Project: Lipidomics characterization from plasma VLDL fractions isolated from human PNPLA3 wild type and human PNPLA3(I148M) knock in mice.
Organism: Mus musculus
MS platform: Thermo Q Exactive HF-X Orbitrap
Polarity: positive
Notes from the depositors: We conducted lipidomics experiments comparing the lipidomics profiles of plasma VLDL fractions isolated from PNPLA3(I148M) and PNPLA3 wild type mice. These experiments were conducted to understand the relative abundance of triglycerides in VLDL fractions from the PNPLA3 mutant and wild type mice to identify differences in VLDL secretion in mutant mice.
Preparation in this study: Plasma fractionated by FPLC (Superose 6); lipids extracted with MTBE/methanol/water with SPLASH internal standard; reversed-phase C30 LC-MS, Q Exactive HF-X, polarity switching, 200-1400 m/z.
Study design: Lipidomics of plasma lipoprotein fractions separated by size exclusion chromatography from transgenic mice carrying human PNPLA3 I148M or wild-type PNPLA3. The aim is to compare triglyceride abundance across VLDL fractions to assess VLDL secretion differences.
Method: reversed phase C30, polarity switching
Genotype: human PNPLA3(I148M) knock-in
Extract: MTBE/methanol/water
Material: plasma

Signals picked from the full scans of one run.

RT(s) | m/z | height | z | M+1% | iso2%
960 | 744.675 | 1.1e5 | - | - | -
960 | 321.204 | 1.1e5 | - | - | -
960 | 337.138 | 9.7e4 | - | - | -
961 | 496.385 | 1.1e5 | - | - | -
961 | 629.504 | 1.1e5 | - | - | -
961 | 217.120 | 9.4e4 | - | - | -
961 | 335.255 | 9.2e4 | - | - | -
962 | 212.176 | 1.2e5 | - | - | -
962 | 689.644 | 1.1e5 | - | - | -
962 | 228.117 | 1.1e5 | - | - | -
962 | 723.515 | 1.1e5 | - | - | -
962 | 302.305 | 1.1e5 | - | - | -
962 | 321.240 | 9.6e4 | - | - | -
962 | 578.571 | 9.0e4 | - | - | -
963 | 578.660 | 1.6e5 | - | - | -
963 | 365.192 | 1.1e5 | - | - | -
963 | 222.171 | 1.1e5 | - | - | -
963 | 364.306 | 1.0e5 | - | - | -
964 | 293.197 | 1.2e5 | - | - | -
964 | 263.150 | 1.0e5 | - | - | -
964 | 287.183 | 9.5e4 | - | - | -
964 | 254.169 | 8.8e4 | - | - | -
965 | 337.161 | 1.1e5 | - | - | -
965 | 235.119 | 9.6e4 | - | - | -
966 | 340.332 | 1.1e5 | - | - | -
966 | 353.230 | 1.1e5 | - | - | -
966 | 266.223 | 1.0e5 | - | - | -
966 | 271.177 | 8.7e4 | - | - | -
966 | 265.177 | 8.5e4 | - | - | -
967 | 381.340 | 1.3e5 | - | - | -
967 | 302.234 | 1.1e5 | - | - | -
967 | 253.178 | 8.5e4 | - | - | -
968 | 321.264 | 1.1e5 | - | - | -
968 | 341.230 | 1.0e5 | - | - | -
968 | 242.161 | 9.2e4 | - | - | -
968 | 668.618 | 1.3e5 | - | - | -
968 | 392.288 | 1.1e5 | - | - | -
968 | 278.160 | 8.8e4 | - | - | -
969 | 286.238 | 1.1e5 | - | - | -
969 | 437.193 | 1.0e5 | - | - | -
969 | 281.160 | 9.3e4 | - | - | -
969 | 409.255 | 8.8e4 | - | - | -
969 | 667.663 | 8.8e4 | - | - | -
970 | 378.321 | 1.5e5 | - | - | -
970 | 256.087 | 1.4e5 | - | - | -
970 | 246.120 | 1.2e5 | - | - | -
970 | 409.372 | 1.2e5 | - | - | -
971 | 859.253 | 1.6e5 | 1 | 86 | -
971 | 689.596 | 1.1e5 | - | - | -
971 | 272.970 | 1.1e5 | - | - | -
971 | 360.324 | 1.0e5 | - | - | -
971 | 601.472 | 1.0e5 | - | - | -
971 | 219.124 | 9.2e4 | - | - | -
972 | 369.351 | 1.5e5 | - | - | -
972 | 239.080 | 1.3e5 | - | - | -
972 | 329.157 | 1.2e5 | - | - | -
972 | 235.192 | 1.2e5 | - | - | -
972 | 522.508 | 1.2e5 | - | - | -
972 | 405.126 | 1.2e5 | - | - | -
972 | 270.156 | 1.2e5 | - | - | -
972 | 204.124 | 1.1e5 | - | - | -
972 | 264.181 | 1.1e5 | - | - | -
973 | 256.191 | 1.1e5 | - | - | -
973 | 282.117 | 9.7e4 | - | - | -
974 | 263.187 | 1.1e5 | - | - | -
974 | 266.138 | 1.1e5 | - | - | -
974 | 226.012 | 9.4e4 | - | - | -
974 | 714.659 | 9.4e4 | - | - | -
975 | 535.502 | 1.9e5 | - | - | -
975 | 278.269 | 1.1e5 | - | - | -
975 | 228.146 | 1.3e5 | - | - | -
975 | 271.188 | 9.9e4 | - | - | -
975 | 248.187 | 9.8e4 | - | - | -
975 | 249.146 | 9.4e4 | - | - | -
976 | 337.198 | 1.1e5 | - | - | -
977 | 341.230 | 1.1e5 | - | - | -
977 | 307.188 | 9.2e4 | - | - | -
977 | 247.155 | 8.6e4 | - | - | -
978 | 534.544 | 1.1e5 | - | - | -
978 | 313.235 | 1.0e5 | - | - | -
979 | 258.156 | 1.5e5 | - | - | -
979 | 637.625 | 1.3e5 | - | - | -
979 | 302.305 | 1.2e5 | - | - | -
979 | 222.135 | 1.2e5 | - | - | -
979 | 321.204 | 1.1e5 | - | - | -
979 | 413.324 | 9.7e4 | - | - | -
980 | 1072.943 | 1.2e5 | - | - | -
980 | 286.238 | 9.6e4 | - | - | -
980 | 406.293 | 8.7e4 | - | - | -
981 | 663.581 | 1.2e5 | - | - | -
981 | 294.228 | 1.2e5 | - | - | -
981 | 432.238 | 1.0e5 | - | - | -
982 | 251.125 | 1.2e5 | - | - | -
982 | 209.165 | 1.2e5 | - | - | -
982 | 207.149 | 1.1e5 | - | - | -
982 | 487.361 | 9.8e4 | - | - | -
982 | 246.243 | 9.6e4 | - | - | -
983 | 437.194 | 1.1e5 | - | - | -
983 | 271.176 | 1.0e5 | - | - | -
983 | 339.214 | 1.4e5 | - | - | -
983 | 309.167 | 1.2e5 | - | - | -
983 | 335.219 | 1.2e5 | - | - | -
983 | 277.202 | 1.2e5 | - | - | -
983 | 601.472 | 1.1e5 | - | - | -
983 | 353.193 | 1.1e5 | - | - | -
983 | 217.120 | 1.1e5 | - | - | -
984 | 227.187 | 2.7e5 | - | - | -
984 | 233.154 | 1.2e5 | - | - | -
984 | 430.364 | 1.2e5 | - | - | -
984 | 242.161 | 1.1e5 | - | - | -
985 | 453.358 | 1.5e5 | - | - | -
985 | 665.600 | 1.3e5 | - | - | -
985 | 356.909 | 1.2e5 | - | - | -
985 | 261.242 | 1.1e5 | - | - | -
985 | 349.235 | 1.1e5 | - | - | -
985 | 201.123 | 9.0e4 | - | - | -
985 | 645.499 | 8.5e4 | - | - | -
986 | 219.086 | 1.4e5 | - | - | -
986 | 249.156 | 1.2e5 | - | - | -
986 | 381.340 | 1.2e5 | - | - | -
986 | 494.477 | 1.1e5 | - | - | -
986 | 267.144 | 9.0e4 | - | - | -
988 | 506.473 | 3.1e5 | - | - | -
988 | 405.126 | 1.2e5 | - | - | -
988 | 210.085 | 1.0e5 | - | - | -
988 | 204.134 | 8.9e4 | - | - | -
988 | 510.403 | 8.5e4 | - | - | -
989 | 606.510 | 2.9e5 | 1 | 36 | -
989 | 369.351 | 2.8e5 | - | - | -
989 | 770.691 | 9.9e4 | - | - | -
989 | 248.187 | 9.3e4 | - | - | -
990 | 588.557 | 2.7e5 | - | - | -
990 | 368.316 | 9.9e4 | - | - | -
990 | 218.108 | 9.9e4 | - | - | -
990 | 321.240 | 8.8e4 | - | - | -
991 | 340.332 | 1.5e5 | - | - | -
991 | 593.512 | 1.4e5 | - | - | -
991 | 323.183 | 1.4e5 | - | - | -
991 | 250.130 | 9.5e4 | - | - | -
992 | 790.590 | 1.4e5 | - | - | -
992 | 249.146 | 1.2e5 | - | - | -
992 | 249.156 | 1.2e5 | - | - | -
992 | 337.138 | 1.1e5 | - | - | -
992 | 337.161 | 9.9e4 | - | - | -
992 | 278.160 | 9.4e4 | - | - | -
993 | 507.475 | 1.6e5 | - | - | -
993 | 333.240 | 1.3e5 | - | - | -
993 | 534.544 | 1.2e5 | - | - | -
993 | 302.234 | 1.2e5 | - | - | -
993 | 246.243 | 1.1e5 | - | - | -
993 | 212.176 | 1.1e5 | - | - | -
993 | 329.157 | 1.1e5 | - | - | -
993 | 246.120 | 1.0e5 | - | - | -
993 | 265.177 | 1.0e5 | - | - | -
993 | 413.324 | 9.9e4 | - | - | -
993 | 271.188 | 9.6e4 | - | - | -
993 | 261.196 | 9.3e4 | - | - | -
994 | 744.673 | 1.4e5 | - | - | -
994 | 740.579 | 1.2e5 | - | - | -
995 | 287.183 | 1.2e5 | - | - | -
995 | 272.970 | 1.0e5 | - | - | -
995 | 321.204 | 9.7e4 | - | - | -
996 | 405.126 | 1.0e5 | - | - | -
997 | 506.513 | 1.9e5 | - | - | -
997 | 323.219 | 1.5e5 | - | - | -
997 | 353.230 | 1.2e5 | - | - | -
997 | 432.238 | 1.1e5 | - | - | -
997 | 601.472 | 1.0e5 | - | - | -
998 | 221.101 | 1.4e5 | - | - | -
998 | 564.537 | 1.1e5 | - | - | -
998 | 297.167 | 1.5e5 | - | - | -
998 | 293.197 | 9.2e4 | - | - | -
998 | 390.298 | 9.0e4 | - | - | -
999 | 610.520 | 1.7e5 | - | - | -
999 | 338.218 | 1.4e5 | - | - | -
999 | 364.306 | 1.2e5 | - | - | -
999 | 248.187 | 1.1e5 | - | - | -
999 | 305.157 | 1.1e5 | - | - | -
999 | 282.118 | 1.0e5 | - | - | -
999 | 339.251 | 9.3e4 | - | - | -
1000 | 278.269 | 1.2e5 | - | - | -
1000 | 266.223 | 1.1e5 | - | - | -
1000 | 253.178 | 9.3e4 | - | - | -
1001 | 223.070 | 1.0e5 | - | - | -
1001 | 224.838 | 9.8e4 | - | - | -
1001 | 306.031 | 9.6e4 | - | - | -
1002 | 331.209 | 1.2e5 | - | - | -
1002 | 409.255 | 9.4e4 | - | - | -
1003 | 229.191 | 9.4e4 | - | - | -
1004 | 726.611 | 1.1e5 | - | - | -
1005 | 748.522 | 1.1e5 | - | - | -
1005 | 245.161 | 1.0e5 | - | - | -
1005 | 265.133 | 8.8e4 | - | - | -
1005 | 343.246 | 1.3e5 | - | - | -
1005 | 476.307 | 9.9e4 | - | - | -
1005 | 261.242 | 9.8e4 | - | - | -
1006 | 311.145 | 1.2e5 | - | - | -
1006 | 392.288 | 1.1e5 | - | - | -
1007 | 214.180 | 1.5e5 | - | - | -
1007 | 279.158 | 1.4e5 | - | - | -
1007 | 241.155 | 1.2e5 | - | - | -
1007 | 360.324 | 1.1e5 | - | - | -
1007 | 307.188 | 9.8e4 | - | - | -
1008 | 240.153 | 1.3e5 | - | - | -
1008 | 496.385 | 1.2e5 | - | - | -
1008 | 242.161 | 1.1e5 | - | - | -
1008 | 275.147 | 1.0e5 | - | - | -
1009 | 257.172 | 1.7e5 | - | - | -
1009 | 335.219 | 9.1e4 | - | - | -
1009 | 341.112 | 9.0e4 | - | - | -
1010 | 429.319 | 1.4e5 | - | - | -
1010 | 534.544 | 1.3e5 | - | - | -
1010 | 266.223 | 1.0e5 | - | - | -
1010 | 302.234 | 1.0e5 | - | - | -
1010 | 327.202 | 8.8e4 | - | - | -
1011 | 564.537 | 1.2e5 | - | - | -
1011 | 207.149 | 1.2e5 | - | - | -
1011 | 294.228 | 1.2e5 | - | - | -
1011 | 770.690 | 1.2e5 | - | - | -
1011 | 645.499 | 1.1e5 | - | - | -
1011 | 341.230 | 1.1e5 | - | - | -
1011 | 466.375 | 1.0e5 | - | - | -
1011 | 339.251 | 8.6e4 | - | - | -
1012 | 214.050 | 2.0e5 | - | - | -
1012 | 667.663 | 1.2e5 | - | - | -
1012 | 550.539 | 1.2e5 | - | - | -
1012 | 341.157 | 1.1e5 | - | - | -
1013 | 202.144 | 1.5e5 | - | - | -
1013 | 497.425 | 1.3e5 | - | - | -
1013 | 578.571 | 1.2e5 | - | - | -
1013 | 254.169 | 9.8e4 | - | - | -
1013 | 224.159 | 9.6e4 | - | - | -
1013 | 235.192 | 8.6e4 | - | - | -
1013 | 321.204 | 1.2e5 | - | - | -
1013 | 302.305 | 1.2e5 | - | - | -
1013 | 663.581 | 1.1e5 | - | - | -
1013 | 211.144 | 1.1e5 | - | - | -
1013 | 267.193 | 1.1e5 | - | - | -
1013 | 250.130 | 8.9e4 | - | - | -
1014 | 522.508 | 1.4e5 | - | - | -
1014 | 353.230 | 9.9e4 | - | - | -
1015 | 210.099 | 1.2e5 | - | - | -
1015 | 437.193 | 1.2e5 | - | - | -
1015 | 365.193 | 1.1e5 | - | - | -
1015 | 726.611 | 9.4e4 | - | - | -
1016 | 409.198 | 1.2e5 | - | - | -
1016 | 313.235 | 1.1e5 | - | - | -
1017 | 281.160 | 1.1e5 | - | - | -
1017 | 487.361 | 9.4e4 | - | - | -
1017 | 406.293 | 8.8e4 | - | - | -
1018 | 270.156 | 1.2e5 | - | - | -
1018 | 689.644 | 1.1e5 | - | - | -
1018 | 356.909 | 1.1e5 | - | - | -
1018 | 329.157 | 9.4e4 | - | - | -
1019 | 209.165 | 1.2e5 | - | - | -
1019 | 266.223 | 8.7e4 | - | - | -
1020 | 409.255 | 1.0e5 | - | - | -
1020 | 228.146 | 1.4e5 | - | - | -
1021 | 251.223 | 1.4e5 | - | - | -
1021 | 203.150 | 1.4e5 | - | - | -
1021 | 263.149 | 1.0e5 | - | - | -
1022 | 235.119 | 1.2e5 | - | - | -
1022 | 564.536 | 1.1e5 | - | - | -
1022 | 341.112 | 9.5e4 | - | - | -
1023 | 277.069 | 1.6e5 | - | - | -
1023 | 381.341 | 1.2e5 | - | - | -
1023 | 277.202 | 1.1e5 | - | - | -
1024 | 256.087 | 1.4e5 | - | - | -
1024 | 263.187 | 1.2e5 | - | - | -
1024 | 335.219 | 1.1e5 | - | - | -
1024 | 302.234 | 9.0e4 | - | - | -
1025 | 241.070 | 1.3e5 | - | - | -
1025 | 264.181 | 1.1e5 | - | - | -
1025 | 238.166 | 9.5e4 | - | - | -
1026 | 365.192 | 1.2e5 | - | - | -
1026 | 271.177 | 1.1e5 | - | - | -
1026 | 329.157 | 1.0e5 | - | - | -
1027 | 729.689 | 2.4e5 | - | - | -
1027 | 249.156 | 1.4e5 | - | - | -
1027 | 235.192 | 1.1e5 | - | - | -
1027 | 409.372 | 1.0e5 | - | - | -
1027 | 742.683 | 1.5e5 | - | - | -
1027 | 233.154 | 1.2e5 | - | - | -
1027 | 283.070 | 8.9e4 | - | - | -
1028 | 961.832 | 3.1e5 | 1 | 67 | -
1028 | 716.553 | 1.4e5 | - | - | -
1029 | 754.695 | 2.0e5 | - | - | -
1029 | 919.881 | 1.7e5 | - | - | -
1029 | 229.105 | 1.5e5 | - | - | -
1029 | 207.149 | 1.3e5 | - | - | -
1029 | 321.204 | 1.1e5 | - | - | -
1029 | 798.720 | 1.1e5 | - | - | -
1030 | 623.501 | 2.1e5 | - | - | -
1030 | 730.690 | 1.8e5 | - | - | -
1030 | 665.600 | 1.5e5 | - | - | -
1030 | 604.471 | 1.1e5 | - | - | -
1030 | 248.187 | 1.1e5 | - | - | -
1031 | 277.202 | 1.2e5 | - | - | -
1031 | 366.139 | 1.1e5 | - | - | -
1031 | 272.186 | 1.1e5 | - | - | -
1032 | 261.066 | 3.3e5 | - | - | -
1032 | 542.427 | 1.5e5 | - | - | -
1032 | 349.235 | 9.7e4 | - | - | -
1032 | 210.099 | 8.5e4 | - | - | -
1033 | 549.485 | 2.0e5 | - | - | -
1033 | 302.234 | 1.2e5 | - | - | -
1034 | 689.644 | 1.3e5 | - | - | -
1034 | 392.288 | 1.3e5 | - | - | -
1034 | 747.524 | 1.1e5 | - | - | -
1034 | 341.230 | 1.1e5 | - | - | -
1034 | 216.146 | 1.1e5 | - | - | -
1034 | 390.298 | 1.0e5 | - | - | -
1034 | 369.262 | 9.9e4 | - | - | -
1034 | 414.270 | 1.3e5 | - | - | -
1034 | 215.176 | 1.3e5 | - | - | -
1034 | 335.219 | 1.3e5 | - | - | -
1034 | 601.473 | 1.2e5 | - | - | -
1034 | 281.233 | 9.9e4 | - | - | -
1034 | 228.117 | 9.9e4 | - | - | -
1035 | 633.630 | 1.1e5 | - | - | -
1035 | 430.365 | 1.1e5 | - | - | -
1035 | 341.112 | 1.0e5 | - | - | -
1035 | 218.108 | 8.5e4 | - | - | -
1036 | 432.281 | 1.4e5 | - | - | -
1036 | 263.187 | 1.0e5 | - | - | -
1037 | 577.568 | 2.7e5 | 1 | 54 | -
1037 | 546.286 | 1.5e5 | - | - | -
1037 | 706.594 | 1.0e5 | - | - | -
1038 | 513.420 | 1.6e5 | - | - | -
1038 | 668.618 | 1.3e5 | - | - | -
1038 | 337.198 | 9.6e4 | - | - | -
1039 | 249.146 | 1.2e5 | - | - | -
1039 | 353.230 | 1.0e5 | - | - | -
1039 | 286.238 | 8.7e4 | - | - | -
1040 | 266.148 | 1.4e5 | - | - | -
1040 | 360.324 | 1.2e5 | - | - | -
1040 | 294.228 | 1.0e5 | - | - | -
1041 | 217.120 | 1.2e5 | - | - | -
1042 | 240.153 | 1.3e5 | - | - | -
1042 | 291.254 | 1.3e5 | - | - | -
1042 | 223.070 | 1.1e5 | - | - | -
1042 | 271.176 | 1.1e5 | - | - | -
1042 | 293.209 | 1.5e5 | - | - | -
1042 | 432.238 | 1.2e5 | - | - | -
1042 | 987.896 | 9.9e4 | - | - | -
1042 | 245.161 | 8.7e4 | - | - | -
1043 | 456.420 | 1.7e5 | - | - | -
1043 | 343.246 | 1.5e5 | - | - | -
1043 | 364.306 | 1.5e5 | - | - | -
1043 | 355.246 | 1.1e5 | - | - | -
1043 | 438.227 | 8.5e4 | - | - | -
1044 | 723.513 | 1.0e5 | - | - | -
1044 | 233.154 | 1.0e5 | - | - | -
1045 | 392.288 | 1.1e5 | - | - | -
1045 | 759.674 | 1.0e5 | - | - | -
1046 | 703.540 | 1.4e5 | - | - | -
1046 | 249.156 | 1.3e5 | - | - | -
1046 | 265.133 | 1.3e5 | - | - | -
1046 | 341.157 | 1.3e5 | - | - | -
1047 | 288.130 | 1.0e5 | - | - | -
1048 | 240.108 | 1.1e5 | - | - | -
1049 | 282.118 | 1.3e5 | - | - | -
1049 | 564.536 | 1.1e5 | - | - | -
1049 | 801.495 | 1.0e5 | - | - | -
1049 | 218.108 | 9.3e4 | - | - | -
1050 | 593.598 | 2.8e5 | - | - | -
1050 | 615.581 | 2.5e5 | 1 | 62 | -
1050 | 213.171 | 1.7e5 | - | - | -
1050 | 770.690 | 1.3e5 | - | - | -
1050 | 211.144 | 1.2e5 | - | - | -
1050 | 286.238 | 1.0e5 | - | - | -
1050 | 466.375 | 9.7e4 | - | - | -
1051 | 748.522 | 1.4e5 | - | - | -
1051 | 585.477 | 1.2e5 | - | - | -
1051 | 223.070 | 1.1e5 | - | - | -
1051 | 1000.902 | 1.0e5 | - | - | -
1051 | 304.121 | 1.0e5 | - | - | -
1052 | 256.087 | 1.3e5 | - | - | -
1052 | 227.212 | 1.3e5 | - | - | -
1052 | 321.240 | 9.5e4 | - | - | -
1052 | 287.183 | 8.7e4 | - | - | -
1053 | 378.321 | 1.6e5 | - | - | -
1053 | 209.165 | 1.3e5 | - | - | -
1053 | 364.306 | 1.1e5 | - | - | -
1053 | 210.099 | 1.1e5 | - | - | -
1053 | 340.332 | 1.1e5 | - | - | -
1053 | 233.154 | 1.0e5 | - | - | -
1053 | 321.204 | 1.0e5 | - | - | -
1053 | 619.596 | 9.9e4 | - | - | -
1053 | 219.124 | 9.6e4 | - | - | -
1053 | 409.372 | 9.4e4 | - | - | -
1054 | 311.145 | 1.2e5 | - | - | -
1054 | 293.197 | 1.1e5 | - | - | -
1054 | 296.207 | 9.6e4 | - | - | -
1054 | 476.307 | 8.6e4 | - | - | -
1055 | 210.180 | 2.2e5 | - | - | -
1055 | 228.146 | 1.6e5 | - | - | -
1055 | 814.715 | 1.2e5 | - | - | -
1055 | 337.138 | 8.9e4 | - | - | -
1056 | 282.117 | 1.3e5 | - | - | -
